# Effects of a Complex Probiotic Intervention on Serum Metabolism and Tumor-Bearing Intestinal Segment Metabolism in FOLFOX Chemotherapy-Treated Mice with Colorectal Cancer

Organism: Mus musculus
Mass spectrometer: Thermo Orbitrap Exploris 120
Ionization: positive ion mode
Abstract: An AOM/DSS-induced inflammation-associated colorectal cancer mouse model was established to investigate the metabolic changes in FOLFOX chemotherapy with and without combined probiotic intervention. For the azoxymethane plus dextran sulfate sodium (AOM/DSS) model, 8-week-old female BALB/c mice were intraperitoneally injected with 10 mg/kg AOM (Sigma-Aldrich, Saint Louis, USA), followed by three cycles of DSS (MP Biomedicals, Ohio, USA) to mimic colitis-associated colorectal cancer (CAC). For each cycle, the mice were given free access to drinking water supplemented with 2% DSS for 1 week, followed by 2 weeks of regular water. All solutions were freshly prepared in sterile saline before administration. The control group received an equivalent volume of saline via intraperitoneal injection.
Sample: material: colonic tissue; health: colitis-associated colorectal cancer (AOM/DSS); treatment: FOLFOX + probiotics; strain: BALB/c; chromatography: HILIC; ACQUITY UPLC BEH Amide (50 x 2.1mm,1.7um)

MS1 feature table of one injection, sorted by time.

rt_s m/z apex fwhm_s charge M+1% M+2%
45 709.549 3.3e5 6 - - -
45 337.273 2.7e5 9 - - -
45 207.097 2.9e6 5 1 8 -
45 251.077 1.2e6 5 - - -
45 318.300 1.1e6 3 - - -
45 112.058 5.5e5 27 - - -
45 99.092 5.1e5 21 - - -
45 692.522 3.5e5 8 1 56 -
45 189.087 3.2e5 5 - - -
45 714.506 2.8e5 9 - - -
45 372.274 2.6e5 11 - - -
46 177.087 3.0e6 4 - - -
46 270.315 1.5e6 5 1 18 -
46 337.237 7.7e5 7 1 16 -
46 159.076 7.6e5 4 - - -
46 529.529 4.6e5 7 - - -
46 482.293 4.3e5 10 1 37 -
46 120.065 4.1e5 9 - - -
46 427.361 3.9e5 11 - - -
46 679.509 2.5e5 8 - - -
47 500.303 3.0e6 9 1 29 -
47 517.330 2.3e6 9 1 34 5
47 428.373 1.8e6 12 - - -
47 217.118 1.5e6 4 1 13 -
47 212.118 8.5e5 5 - - -
47 398.290 5.6e5 13 - - -
47 509.288 5.1e5 15 - - -
47 187.107 4.2e5 7 - - -
47 167.081 4.1e5 25 - - -
47 339.289 2.6e5 11 - - -
47 584.473 2.4e5 68 - - -
47 166.050 9.7e5 7 - - -
47 701.562 7.2e5 19 - - -
47 246.069 4.6e5 24 - - -
47 430.404 4.6e5 5 - - -
47 464.282 4.4e5 11 1 38 -
47 234.123 3.1e5 4 - - -
47 540.446 2.6e5 66 - - -
48 274.274 2.2e6 19 - - -
48 426.357 1.2e6 13 - - -
48 460.269 9.7e5 9 - - -
48 214.118 7.8e5 5 - - -
48 215.102 4.9e5 5 - - -
48 320.294 4.9e5 7 - - -
48 538.260 4.0e5 8 - - -
48 802.593 3.9e5 12 - - -
48 415.211 3.3e5 11 - - -
48 432.238 2.8e5 11 - - -
49 242.284 2.3e6 6 1 16 -
49 346.331 1.9e6 7 1 23 -
49 232.129 1.3e6 5 - - -
49 281.095 5.9e5 12 - - -
49 282.119 3.7e5 5 - - -
49 300.326 3.1e5 5 - - -
49 267.108 3.1e5 5 - - -
49 628.195 2.4e5 19 - - -
49 488.267 9.7e5 3 - - -
49 373.273 8.4e5 3 - - -
49 522.285 4.4e5 8 - - -
49 729.595 3.9e5 14 - - -
49 363.253 3.6e5 9 - - -
49 452.221 3.4e5 12 - - -
49 294.119 2.7e5 13 - - -
49 842.628 2.6e5 11 1 71 -
50 189.066 1.8e6 23 - - -
50 344.212 1.4e6 7 1 29 -
50 200.237 1.1e6 7 - - -
50 286.310 8.4e5 12 1 24 -
50 444.332 7.2e5 5 1 27 -
50 513.318 7.1e5 9 1 25 -
50 731.608 6.9e5 15 - - -
50 125.071 6.2e5 29 - - -
50 531.310 5.5e5 21 - - -
50 191.081 5.0e5 23 - - -
50 493.292 3.3e5 10 - - -
50 78.175 2.9e5 19 - - -
50 442.316 2.8e5 6 - - -
51 108.055 3.1e6 25 - - -
51 416.300 1.6e6 17 1 22 -
51 511.302 7.0e5 13 1 29 -
51 426.148 6.0e5 12 1 35 -
51 440.300 5.8e5 5 - - -
51 171.055 5.0e5 27 - - -
51 248.124 5.0e5 6 - - -
51 495.307 3.0e5 11 - - -
51 461.272 3.0e5 9 - - -
51 414.285 2.6e5 5 - - -
51 412.269 2.6e5 5 - - -
51 146.060 2.6e5 23 - - -
51 660.512 2.5e5 9 - - -
51 231.058 1.5e6 68 - - -
51 357.278 1.4e6 3 1 25 -
51 388.269 9.6e5 9 1 24 -
51 497.279 4.1e5 13 - - -
51 118.086 4.1e5 27 - - -
51 122.071 3.3e5 29 - - -
51 339.137 2.6e5 14 - - -
52 180.087 1.8e6 6 - - -
52 129.066 4.5e5 25 - - -
52 428.337 3.8e5 4 - - -
